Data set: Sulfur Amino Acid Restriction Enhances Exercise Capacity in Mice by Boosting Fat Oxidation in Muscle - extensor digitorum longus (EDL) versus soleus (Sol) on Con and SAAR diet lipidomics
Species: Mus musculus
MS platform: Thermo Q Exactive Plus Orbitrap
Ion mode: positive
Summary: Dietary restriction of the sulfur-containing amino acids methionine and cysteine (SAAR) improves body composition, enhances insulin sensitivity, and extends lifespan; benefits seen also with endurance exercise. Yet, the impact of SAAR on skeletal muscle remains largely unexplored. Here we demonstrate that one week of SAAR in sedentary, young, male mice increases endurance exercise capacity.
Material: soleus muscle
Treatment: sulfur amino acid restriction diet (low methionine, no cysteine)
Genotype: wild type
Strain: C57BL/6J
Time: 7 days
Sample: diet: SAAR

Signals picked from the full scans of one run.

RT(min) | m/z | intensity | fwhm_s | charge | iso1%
15.39 | 688.338 | 5.0e5 | 7 | - | -
15.39 | 964.908 | 3.7e5 | 33 | - | -
15.39 | 613.479 | 3.4e5 | 12 | - | -
15.42 | 822.636 | 3.1e6 | 11 | 1 | 55
15.42 | 730.540 | 1.2e6 | 8 | 1 | 59
15.42 | 358.200 | 1.1e6 | 24 | 1 | 28
15.42 | 429.372 | 6.6e5 | 43 | 1 | 35
15.42 | 493.497 | 5.1e5 | 22 | - | -
15.42 | 525.466 | 4.2e5 | 14 | - | -
15.42 | 714.658 | 4.1e5 | 21 | 1 | 38
15.42 | 916.722 | 3.7e5 | 19 | - | -
15.44 | 826.631 | 2.5e6 | 11 | 1 | 51
15.44 | 802.574 | 2.2e6 | 14 | 1 | 53
15.44 | 687.630 | 1.6e6 | 28 | - | -
15.44 | 641.302 | 7.5e5 | 22 | 1 | 25
15.44 | 916.744 | 5.9e5 | 14 | 1 | 49
15.44 | 569.396 | 5.6e5 | 8 | 1 | 45
15.44 | 529.461 | 5.1e5 | 11 | 1 | 45
15.44 | 594.618 | 4.0e5 | 14 | 1 | 48
15.44 | 912.748 | 3.8e5 | 12 | 1 | 50
15.44 | 649.438 | 3.7e5 | 8 | - | -
15.46 | 776.614 | 3.0e6 | 10 | 1 | 46
15.46 | 458.362 | 1.7e6 | 10 | 1 | 27
15.46 | 683.656 | 7.7e5 | 35 | - | -
15.46 | 717.613 | 6.6e5 | 22 | - | -
15.46 | 658.292 | 4.9e5 | 10 | - | -
15.46 | 279.158 | 3.5e5 | 22 | - | -
15.49 | 392.286 | 1.1e6 | 37 | - | -
15.49 | 884.613 | 8.3e5 | 11 | 1 | 61
15.49 | 920.754 | 6.9e5 | 17 | 1 | 61
15.49 | 313.273 | 6.4e5 | 18 | - | -
15.49 | 706.539 | 6.0e5 | 11 | 1 | 55
15.49 | 563.227 | 4.6e5 | 10 | 1 | 41
15.49 | 793.629 | 4.5e5 | 10 | - | -
15.49 | 285.242 | 4.3e5 | 13 | - | -
15.49 | 446.398 | 3.8e5 | 8 | - | -
15.49 | 486.394 | 3.7e5 | 7 | - | -
15.51 | 558.509 | 3.3e6 | 10 | 1 | 35
15.51 | 565.436 | 3.1e6 | 10 | 1 | 34
15.51 | 851.634 | 2.2e6 | 11 | 1 | 26
15.51 | 531.407 | 2.2e6 | 19 | 1 | 33
15.51 | 479.482 | 1.3e6 | 11 | 1 | 34
15.51 | 716.558 | 1.3e6 | 10 | 1 | 44
15.51 | 774.708 | 9.9e5 | 15 | 1 | 50
15.51 | 588.532 | 9.1e5 | 10 | 1 | 38
15.51 | 730.575 | 8.7e5 | 11 | 1 | 56
15.51 | 738.585 | 7.9e5 | 10 | 1 | 49
15.51 | 967.720 | 6.4e5 | 10 | 1 | 55
15.51 | 804.623 | 6.4e5 | 8 | 1 | 70
15.51 | 496.508 | 6.3e5 | 13 | 1 | 38
15.51 | 942.738 | 6.2e5 | 14 | 1 | 64
15.51 | 714.556 | 6.1e5 | 8 | 1 | 57
15.51 | 702.648 | 6.0e5 | 26 | 1 | 49
15.51 | 874.309 | 5.0e5 | 8 | - | -
15.51 | 264.268 | 4.7e5 | 11 | - | -
15.51 | 653.655 | 4.1e5 | 6 | - | -
15.53 | 746.605 | 2.8e6 | 11 | 1 | 44
15.53 | 658.624 | 1.7e6 | 8 | 1 | 47
15.53 | 641.597 | 1.6e6 | 8 | 1 | 51
15.53 | 713.655 | 8.0e5 | 26 | - | -
15.53 | 418.258 | 7.5e5 | 19 | - | -
15.53 | 478.316 | 7.3e5 | 21 | - | -
15.53 | 432.347 | 7.3e5 | 7 | - | -
15.53 | 463.377 | 5.5e5 | 8 | - | -
15.53 | 595.941 | 5.0e5 | 14 | - | -
15.53 | 596.524 | 4.7e5 | 8 | - | -
15.53 | 768.755 | 4.5e5 | 12 | 1 | 60
15.53 | 797.687 | 3.9e5 | 10 | - | -
15.53 | 734.614 | 3.8e5 | 10 | 1 | 52
15.53 | 478.389 | 3.7e5 | 12 | - | -
15.56 | 537.878 | 3.4e6 | 18 | 1 | 14
15.56 | 788.723 | 3.1e6 | 13 | 1 | 61
15.56 | 665.654 | 2.8e6 | 36 | 1 | 44
15.56 | 597.936 | 2.6e6 | 19 | 1 | 21
15.56 | 772.728 | 1.8e6 | 11 | 1 | 50
15.56 | 657.592 | 1.8e6 | 26 | 1 | 46
15.56 | 800.555 | 1.6e6 | 11 | 1 | 47
15.56 | 759.671 | 1.4e6 | 15 | 1 | 45
15.56 | 658.541 | 1.3e6 | 8 | 1 | 45
15.56 | 523.472 | 1.2e6 | 11 | 1 | 29
15.56 | 800.722 | 1.2e6 | 13 | - | -
15.56 | 683.608 | 1.2e6 | 25 | 1 | 52
15.56 | 802.739 | 1.1e6 | 14 | 1 | 55
15.56 | 946.770 | 9.6e5 | 11 | 1 | 70
15.56 | 888.647 | 8.7e5 | 10 | 1 | 60
15.56 | 746.676 | 8.5e5 | 10 | - | -
15.56 | 535.883 | 7.2e5 | 24 | - | -
15.56 | 667.612 | 7.1e5 | 28 | 1 | 64
15.56 | 786.744 | 6.2e5 | 12 | - | -
15.56 | 743.677 | 5.9e5 | 18 | - | -
15.56 | 963.905 | 5.6e5 | 39 | - | -
15.56 | 758.713 | 5.5e5 | 15 | 1 | 64
15.56 | 555.889 | 4.5e5 | 15 | - | -
15.56 | 699.603 | 4.3e5 | 24 | - | -
15.56 | 436.268 | 3.9e5 | 25 | - | -
15.56 | 729.705 | 3.8e5 | 6 | - | -
15.56 | 688.633 | 3.7e5 | 28 | - | -
15.58 | 808.665 | 1.9e6 | 8 | 1 | 60
15.58 | 639.495 | 1.3e6 | 6 | 1 | 48
15.58 | 501.322 | 1.1e6 | 11 | 1 | 32
